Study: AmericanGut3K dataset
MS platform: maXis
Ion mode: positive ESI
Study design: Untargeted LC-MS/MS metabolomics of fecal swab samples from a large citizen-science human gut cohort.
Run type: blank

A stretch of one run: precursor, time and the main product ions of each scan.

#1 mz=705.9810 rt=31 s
Small peaks, 0-8%:
430.8809 602.0311
Mid-size peaks, 8-33%:
401.0180 421.7546 473.9234 553.1247 608.3940 614.9250 622.0379 638.0037 645.0114 699.0027
Big peaks, 33-100%:
644.0116 705.9770

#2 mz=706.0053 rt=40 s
Small peaks, 0-8%:
411.9245 512.8725 542.0105 571.9663 593.1853 622.0187 662.2188
Mid-size peaks, 8-33%:
421.9155 518.0128 557.9938 602.0070 641.5164 645.0220
Big peaks, 33-100%:
644.0110

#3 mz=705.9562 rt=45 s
Small peaks, 0-8%:
278.9944 350.9548 421.7230 481.3875 531.9422 564.0358 624.7516
Mid-size peaks, 8-33%:
582.0229 602.0148 638.0027 645.0234 646.0223 666.9916
Big peaks, 33-100%:
644.0071

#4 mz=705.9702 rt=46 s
Small peaks, 0-8%:
227.9659 253.9153 420.7147 439.0523 598.6704 616.8429 618.8339 622.0336 645.1157 646.0082
Mid-size peaks, 8-33%:
84.9645 603.0449 645.0211
Big peaks, 33-100%:
644.0112

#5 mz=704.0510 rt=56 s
Small peaks, 0-8%:
167.0173 270.9986 435.9874 603.0148 616.3988 644.7327
Mid-size peaks, 8-33%:
546.9494 582.0182 602.0308 622.2663 643.9321 645.0043 646.0184
Big peaks, 33-100%:
644.0161

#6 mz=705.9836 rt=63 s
Small peaks, 0-8%:
84.9594 311.9543 326.8813 396.9580 510.9500 630.4752 643.8306 645.2426
Mid-size peaks, 8-33%:
185.9473 224.9300 602.0234 624.7629 645.0347
Big peaks, 33-100%:
644.0087

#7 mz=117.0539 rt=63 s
Big peaks, 33-100%:
93.0390 117.0572

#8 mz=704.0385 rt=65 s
Small peaks, 0-8%:
82.9452 84.0833 86.9653 203.9846 329.9679 393.9628 412.0041 455.9980 596.8940 601.9619 637.9961
Mid-size peaks, 8-33%:
602.0309 645.0185
Big peaks, 33-100%:
644.0094

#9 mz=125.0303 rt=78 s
Small peaks, 0-8%:
97.9928 120.9662 125.0287
Mid-size peaks, 8-33%:
102.9700
Big peaks, 33-100%:
84.9602

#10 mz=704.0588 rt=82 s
Small peaks, 0-8%:
306.9951 379.2042 549.1639
Mid-size peaks, 8-33%:
365.4164 540.7318 568.4469 594.3627 602.0217 644.0765 645.0146 645.9821 646.1555 685.9778
Big peaks, 33-100%:
644.0101

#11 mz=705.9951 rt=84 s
Small peaks, 0-8%:
153.9576 435.9961 623.0255 682.9188
Mid-size peaks, 8-33%:
191.9591 247.9255 254.9264 332.9394 373.9657 547.7622 602.0142 622.0314 645.0212
Big peaks, 33-100%:
644.0123

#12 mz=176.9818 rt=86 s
Big peaks, 33-100%:
84.9593 105.0710 114.9715 117.0392 119.0492 135.9452 135.9639 138.9821 149.0161 158.0038 158.9606 159.0873 174.9923 176.9827
